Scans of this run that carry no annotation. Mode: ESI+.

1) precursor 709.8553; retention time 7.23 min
BEGIN PEAKS
- 108.081 | 14.2
- 117.085 | 26.2
- 137.104 | 9.4
- 157.119 | 10.5
- 166.124 | 13.0
- 175.126 | 12.6
- 186.120 | 11.2
- 215.144 | 18.9
- 233.171 | 11.6
- 244.160 | 8.2
- 302.207 | 11.5
- 365.137 | 100.0
- 366.137 | 26.1
- 707.577 | 15.2
END PEAKS

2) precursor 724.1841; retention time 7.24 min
BEGIN PEAKS
- 87.034 | 33.9
- 115.070 | 34.7
- 233.176 | 39.7
- 255.233 | 50.4
- 261.133 | 66.1
- 262.195 | 38.8
- 409.271 | 36.4
- 415.241 | 52.1
- 551.327 | 44.6
- 607.386 | 44.6
- 663.451 | 100.0
- 663.501 | 37.2
- 670.349 | 34.7
- 721.598 | 38.8
END PEAKS

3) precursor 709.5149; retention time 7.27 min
BEGIN PEAKS
- 108.080 | 18.5
- 137.103 | 18.4
- 157.119 | 7.4
- 175.131 | 22.4
- 195.141 | 6.4
- 215.138 | 14.9
- 233.174 | 18.2
- 260.187 | 6.6
- 349.258 | 7.0
- 365.136 | 100.0
- 366.139 | 21.8
- 505.330 | 7.2
- 563.379 | 10.3
- 707.576 | 12.7
END PEAKS

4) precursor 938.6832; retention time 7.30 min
BEGIN PEAKS
- 101.091 | 33.2
- 108.080 | 31.5
- 115.072 | 41.1
- 117.086 | 75.0
- 118.089 | 31.5
- 157.116 | 38.4
- 175.127 | 68.8
- 195.143 | 46.2
- 233.173 | 100.0
- 262.198 | 59.2
- 291.212 | 52.7
- 349.263 | 29.1
- 407.300 | 30.5
- 425.315 | 31.2
END PEAKS

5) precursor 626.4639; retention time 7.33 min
BEGIN PEAKS
- 108.080 | 6.6
- 115.070 | 3.9
- 117.086 | 13.2
- 175.130 | 9.3
- 195.148 | 2.5
- 233.172 | 4.3
- 246.919 | 5.3
- 289.939 | 2.9
- 541.002 | 6.2
- 542.010 | 2.7
- 559.015 | 4.3
- 622.029 | 3.1
- 623.031 | 100.0
- 624.036 | 23.9
END PEAKS

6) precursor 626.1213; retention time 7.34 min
BEGIN PEAKS
- 99.074 | 2.5
- 108.079 | 6.7
- 115.069 | 2.9
- 117.086 | 13.9
- 137.103 | 6.2
- 157.118 | 3.1
- 166.124 | 4.6
- 175.130 | 11.8
- 233.172 | 4.5
- 245.934 | 3.0
- 541.009 | 3.9
- 622.030 | 16.6
- 623.032 | 100.0
- 624.034 | 18.3
END PEAKS

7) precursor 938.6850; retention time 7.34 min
BEGIN PEAKS
- 87.038 | 26.0
- 99.076 | 27.1
- 101.091 | 33.5
- 108.080 | 41.7
- 115.070 | 35.7
- 117.086 | 100.0
- 157.121 | 22.3
- 175.130 | 45.0
- 195.146 | 32.2
- 204.151 | 50.4
- 233.176 | 66.7
- 262.194 | 48.6
- 291.218 | 78.3
- 320.242 | 25.0
END PEAKS

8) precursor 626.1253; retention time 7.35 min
BEGIN PEAKS
- 99.076 | 4.1
- 108.081 | 8.5
- 115.069 | 3.7
- 117.085 | 12.6
- 137.102 | 3.7
- 175.130 | 11.4
- 233.172 | 8.4
- 245.936 | 4.7
- 289.940 | 3.8
- 540.009 | 4.1
- 541.007 | 5.9
- 622.026 | 14.2
- 623.031 | 100.0
- 624.036 | 13.7
END PEAKS

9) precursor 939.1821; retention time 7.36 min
BEGIN PEAKS
- 99.073 | 38.3
- 108.083 | 33.4
- 115.069 | 46.0
- 117.086 | 100.0
- 137.105 | 27.7
- 157.121 | 36.2
- 159.133 | 24.0
- 175.130 | 45.6
- 204.149 | 32.4
- 233.174 | 78.6
- 262.195 | 46.4
- 291.216 | 26.3
- 349.260 | 43.2
- 657.487 | 22.0
END PEAKS

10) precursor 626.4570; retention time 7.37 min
BEGIN PEAKS
- 99.073 | 7.2
- 108.080 | 15.6
- 115.071 | 8.2
- 117.086 | 31.2
- 137.101 | 7.0
- 157.121 | 5.3
- 166.124 | 6.0
- 175.130 | 19.2
- 233.173 | 12.7
- 245.934 | 6.1
- 541.005 | 5.3
- 622.023 | 5.8
- 623.032 | 100.0
- 624.033 | 29.9
END PEAKS

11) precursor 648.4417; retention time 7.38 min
BEGIN PEAKS
- 99.075 | 3.1
- 115.073 | 1.8
- 117.087 | 2.1
- 137.102 | 2.6
- 166.125 | 3.9
- 175.127 | 5.8
- 204.149 | 1.6
- 233.175 | 3.6
- 325.220 | 1.8
- 337.104 | 100.0
- 338.106 | 11.0
- 505.322 | 2.3
- 563.373 | 2.3
- 648.442 | 28.0
END PEAKS

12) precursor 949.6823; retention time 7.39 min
BEGIN PEAKS
- 117.085 | 53.3
- 157.118 | 30.7
- 159.135 | 29.7
- 244.164 | 100.0
- 273.182 | 58.6
- 302.203 | 35.0
- 331.224 | 40.4
- 389.259 | 29.5
- 505.340 | 29.9
- 621.419 | 34.8
- 679.463 | 58.8
- 737.503 | 63.5
- 795.547 | 41.4
- 853.579 | 48.6
END PEAKS

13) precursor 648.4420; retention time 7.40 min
BEGIN PEAKS
- 108.083 | 3.3
- 117.087 | 3.5
- 137.103 | 1.7
- 166.126 | 1.8
- 175.129 | 3.2
- 195.145 | 2.0
- 203.095 | 2.0
- 233.174 | 2.1
- 267.180 | 3.2
- 307.103 | 2.5
- 337.104 | 100.0
- 338.106 | 18.0
- 481.232 | 1.9
- 648.441 | 38.0
END PEAKS

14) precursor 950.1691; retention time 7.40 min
BEGIN PEAKS
- 99.075 | 51.0
- 117.086 | 55.1
- 175.129 | 55.6
- 244.165 | 50.5
- 273.183 | 87.1
- 302.207 | 100.0
- 331.226 | 48.5
- 447.308 | 48.3
- 505.340 | 47.6
- 563.372 | 66.4
- 621.417 | 78.5
- 679.463 | 78.8
- 737.508 | 55.1
- 795.546 | 50.5
END PEAKS

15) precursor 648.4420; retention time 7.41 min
BEGIN PEAKS
- 81.065 | 1.9
- 117.086 | 7.3
- 137.102 | 2.9
- 155.076 | 2.6
- 175.127 | 2.5
- 207.021 | 1.8
- 233.172 | 3.4
- 305.870 | 2.0
- 325.207 | 2.1
- 337.104 | 100.0
- 338.106 | 16.6
- 358.191 | 1.9
- 542.393 | 1.6
- 648.440 | 47.8
END PEAKS

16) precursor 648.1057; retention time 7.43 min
BEGIN PEAKS
- 101.089 | 2.2
- 108.080 | 1.6
- 115.071 | 2.6
- 117.086 | 4.8
- 176.133 | 2.2
- 203.084 | 2.1
- 204.150 | 1.9
- 215.159 | 2.3
- 291.221 | 1.6
- 337.104 | 100.0
- 337.166 | 1.6
- 338.107 | 7.9
- 503.321 | 2.1
- 648.108 | 70.2
END PEAKS

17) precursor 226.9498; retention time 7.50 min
BEGIN PEAKS
- 90.970 | 100.0
- 91.971 | 5.1
- 131.076 | 5.3
- 158.959 | 40.0
- 161.965 | 6.1
- 167.090 | 4.9
- 173.968 | 6.4
- 184.989 | 8.1
- 186.977 | 10.0
- 187.961 | 5.9
- 198.130 | 6.6
- 202.968 | 12.5
- 212.107 | 5.1
- 212.143 | 5.7
END PEAKS

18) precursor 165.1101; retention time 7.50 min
BEGIN PEAKS
- 83.054 | 16.2
- 84.957 | 8.1
- 118.964 | 4.6
- 119.967 | 7.6
- 121.096 | 6.7
- 124.071 | 19.7
- 125.076 | 11.3
- 138.108 | 4.3
- 148.086 | 51.5
- 148.962 | 5.9
- 149.077 | 4.3
- 150.952 | 6.5
- 165.111 | 100.0
END PEAKS

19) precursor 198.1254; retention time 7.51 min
BEGIN PEAKS
- 91.048 | 48.5
- 99.047 | 4.6
- 106.061 | 6.2
- 126.951 | 4.2
- 149.968 | 5.7
- 155.967 | 4.6
- 157.948 | 3.8
- 171.963 | 5.5
- 173.969 | 4.0
- 174.974 | 4.2
- 176.968 | 5.5
- 177.961 | 4.4
- 181.094 | 10.6
- 198.123 | 100.0
END PEAKS

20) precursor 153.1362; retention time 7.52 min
BEGIN PEAKS
- 96.969 | 7.9
- 102.945 | 5.9
- 109.949 | 6.2
- 120.907 | 7.1
- 125.961 | 6.5
- 131.958 | 11.2
- 131.975 | 7.1
- 134.093 | 7.6
- 135.121 | 9.4
- 136.060 | 7.9
- 141.965 | 6.5
- 143.998 | 5.6
- 148.972 | 9.1
- 153.134 | 100.0
END PEAKS

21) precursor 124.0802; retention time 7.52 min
BEGIN PEAKS
- 83.050 | 3.0
- 89.938 | 7.8
- 90.942 | 6.8
- 99.942 | 20.7
- 102.960 | 3.0
- 107.046 | 5.5
- 107.947 | 4.0
- 110.953 | 3.3
- 113.959 | 18.8
- 115.939 | 3.3
- 115.958 | 22.2
- 116.967 | 10.5
- 117.954 | 3.6
- 124.083 | 100.0
END PEAKS

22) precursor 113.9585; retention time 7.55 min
BEGIN PEAKS
- 90.942 | 45.3
- 91.941 | 0.7
- 100.937 | 13.1
- 101.936 | 0.8
- 103.936 | 0.6
- 108.953 | 8.4
- 110.012 | 0.5
- 113.959 | 100.0
END PEAKS

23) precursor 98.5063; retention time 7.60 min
BEGIN PEAKS
- 77.992 | 9.1
- 86.998 | 100.0
- 90.949 | 2.2
- 96.004 | 61.8
- 97.001 | 11.0
END PEAKS

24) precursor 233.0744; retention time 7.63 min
BEGIN PEAKS
- 105.025 | 15.3
- 158.963 | 4.0
- 164.958 | 4.8
- 175.066 | 4.1
- 192.975 | 9.4
- 198.009 | 3.8
- 209.062 | 15.3
- 210.063 | 4.6
- 215.027 | 3.8
- 218.047 | 6.2
- 219.889 | 3.7
- 220.065 | 4.1
- 229.902 | 5.4
- 233.073 | 100.0
END PEAKS

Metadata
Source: Homo sapiens
MS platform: maXis
Clinical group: healthy
Material: skin
Dataset: DrugMetabolism
Repository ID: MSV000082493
